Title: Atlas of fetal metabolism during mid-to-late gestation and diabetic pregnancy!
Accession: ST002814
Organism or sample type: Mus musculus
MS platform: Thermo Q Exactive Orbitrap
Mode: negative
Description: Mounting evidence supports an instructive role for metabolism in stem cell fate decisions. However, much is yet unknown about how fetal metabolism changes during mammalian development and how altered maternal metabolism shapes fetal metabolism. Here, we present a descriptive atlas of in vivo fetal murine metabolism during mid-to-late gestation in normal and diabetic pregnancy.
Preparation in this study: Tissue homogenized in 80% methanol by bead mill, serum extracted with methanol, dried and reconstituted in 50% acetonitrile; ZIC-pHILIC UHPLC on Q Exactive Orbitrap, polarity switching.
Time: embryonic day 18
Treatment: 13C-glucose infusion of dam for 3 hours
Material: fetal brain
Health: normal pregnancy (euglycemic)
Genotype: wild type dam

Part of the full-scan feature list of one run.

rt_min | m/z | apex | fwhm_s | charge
6.88 | 384.0473 | 6.4e4 | 32 | -
6.88 | 328.1224 | 6.2e4 | 12 | -
6.88 | 405.0855 | 5.9e4 | 16 | -
6.88 | 177.0385 | 5.7e4 | 16 | -
6.88 | 429.0851 | 5.3e4 | 13 | -
6.88 | 353.0923 | 5.1e4 | 13 | -
6.88 | 413.1078 | 5.1e4 | 16 | -
6.88 | 134.0436 | 4.5e4 | 19 | -
6.88 | 386.0911 | 4.3e4 | 22 | -
6.88 | 395.0607 | 4.1e4 | 16 | -
6.88 | 375.1117 | 3.2e4 | 12 | -
6.88 | 187.0704 | 2.2e4 | 19 | -
6.88 | 173.0434 | 2.1e4 | 57 | -
6.88 | 182.0203 | 2.1e4 | 13 | -
6.93 | 521.0296 | 1.8e5 | 21 | -
6.93 | 443.1181 | 1.8e5 | 13 | -
6.93 | 149.0434 | 1.6e5 | 25 | -
6.93 | 195.0582 | 1.2e5 | 16 | -
6.93 | 449.1116 | 9.7e4 | 16 | -
6.93 | 297.9704 | 9.3e4 | 13 | -
6.93 | 272.9980 | 7.8e4 | 27 | -
6.93 | 302.0708 | 7.4e4 | 16 | -
6.93 | 396.0155 | 7.0e4 | 21 | -
6.93 | 309.0920 | 7.0e4 | 19 | -
6.93 | 585.1201 | 5.5e4 | 15 | -
6.93 | 487.1441 | 5.0e4 | 13 | -
6.93 | 366.1184 | 4.8e4 | 13 | -
6.93 | 343.0482 | 3.1e4 | 13 | -
6.99 | 306.0841 | 1.6e5 | 22 | -
6.99 | 320.0632 | 1.6e5 | 18 | -
6.99 | 314.0166 | 1.5e5 | 22 | -
6.99 | 334.0789 | 1.1e5 | 13 | -
6.99 | 195.0210 | 8.1e4 | 22 | -
6.99 | 118.0637 | 6.7e4 | 22 | -
6.99 | 369.0645 | 6.1e4 | 19 | -
6.99 | 221.0648 | 5.9e4 | 22 | -
7.04 | 318.0277 | 1.1e5 | 30 | -
7.04 | 168.0411 | 8.8e4 | 21 | -
7.09 | 999.1031 | 1.9e5 | 15 | -
7.09 | 254.0321 | 1.1e5 | 43 | -
7.09 | 334.0424 | 1.0e5 | 33 | -
7.09 | 207.9878 | 1.0e5 | 30 | -
7.14 | 248.9732 | 1.5e5 | 24 | -
7.14 | 249.0029 | 1.5e5 | 24 | -
7.14 | 756.1493 | 1.4e5 | 18 | -
7.14 | 226.0466 | 1.2e5 | 21 | -
7.14 | 253.0117 | 1.0e5 | 14 | -
7.14 | 231.0968 | 8.5e4 | 30 | -
7.14 | 299.0993 | 7.9e4 | 18 | -
7.14 | 126.9980 | 7.5e4 | 14 | -
7.19 | 167.9953 | 1.9e5 | 21 | -
7.19 | 90.0447 | 1.8e5 | 12 | -
7.19 | 128.0056 | 1.3e5 | 27 | -
7.19 | 81.9510 | 1.2e5 | 17 | -
7.19 | 163.9855 | 4.7e4 | 15 | -
7.23 | 423.0922 | 1.8e5 | 15 | -
7.23 | 106.9788 | 1.4e5 | 21 | -
7.23 | 278.9964 | 1.1e5 | 39 | -
7.23 | 721.0944 | 1.0e5 | 21 | -
7.23 | 149.9846 | 9.8e4 | 24 | -
7.23 | 637.1915 | 8.8e4 | 11 | -
7.23 | 286.9759 | 7.5e4 | 27 | -
7.23 | 93.9707 | 7.0e4 | 30 | -
7.23 | 70.0139 | 5.7e4 | 11 | -
7.23 | 294.0266 | 5.4e4 | 27 | -
7.28 | 886.1978 | 1.7e5 | 15 | -
7.28 | 402.1615 | 1.6e5 | 18 | -
7.28 | 331.5527 | 1.5e5 | 24 | -
7.28 | 174.9594 | 1.4e5 | 18 | -
7.28 | 727.1498 | 1.2e5 | 18 | -
7.28 | 382.0600 | 1.1e5 | 39 | -
7.28 | 175.0834 | 1.0e5 | 36 | -
7.28 | 236.0028 | 8.0e4 | 42 | -
7.28 | 341.0701 | 7.3e4 | 43 | -
7.33 | 550.0643 | 1.9e5 | 12 | -
7.33 | 299.0299 | 1.9e5 | 21 | -
7.33 | 145.0652 | 1.8e5 | 21 | -
7.33 | 130.0551 | 1.8e5 | 12 | -
7.33 | 238.0186 | 1.4e5 | 30 | -
7.33 | 432.1246 | 1.4e5 | 12 | -
7.33 | 113.0224 | 1.3e5 | 33 | -
7.33 | 321.1029 | 1.0e5 | 21 | -
7.33 | 145.0479 | 8.9e4 | 36 | -
7.33 | 767.2389 | 8.7e4 | 15 | -
7.33 | 89.0356 | 7.0e4 | 18 | -
7.33 | 78.9566 | 6.8e4 | 33 | -
7.33 | 733.2056 | 5.7e4 | 12 | -
7.33 | 283.1117 | 5.0e4 | 19 | -
7.33 | 85.9986 | 4.7e4 | 21 | -
7.38 | 477.1217 | 1.8e5 | 15 | -
7.38 | 71.0120 | 1.8e5 | 19 | -
7.38 | 392.1984 | 1.7e5 | 19 | -
7.38 | 407.1978 | 1.5e5 | 12 | -
7.38 | 349.0635 | 1.4e5 | 18 | -
7.38 | 369.0539 | 1.2e5 | 33 | -
7.38 | 319.0761 | 1.2e5 | 19 | -
7.38 | 125.0336 | 1.1e5 | 21 | -
7.38 | 83.0120 | 1.1e5 | 28 | -
7.38 | 892.2541 | 9.3e4 | 12 | -
7.38 | 322.0189 | 8.8e4 | 25 | -
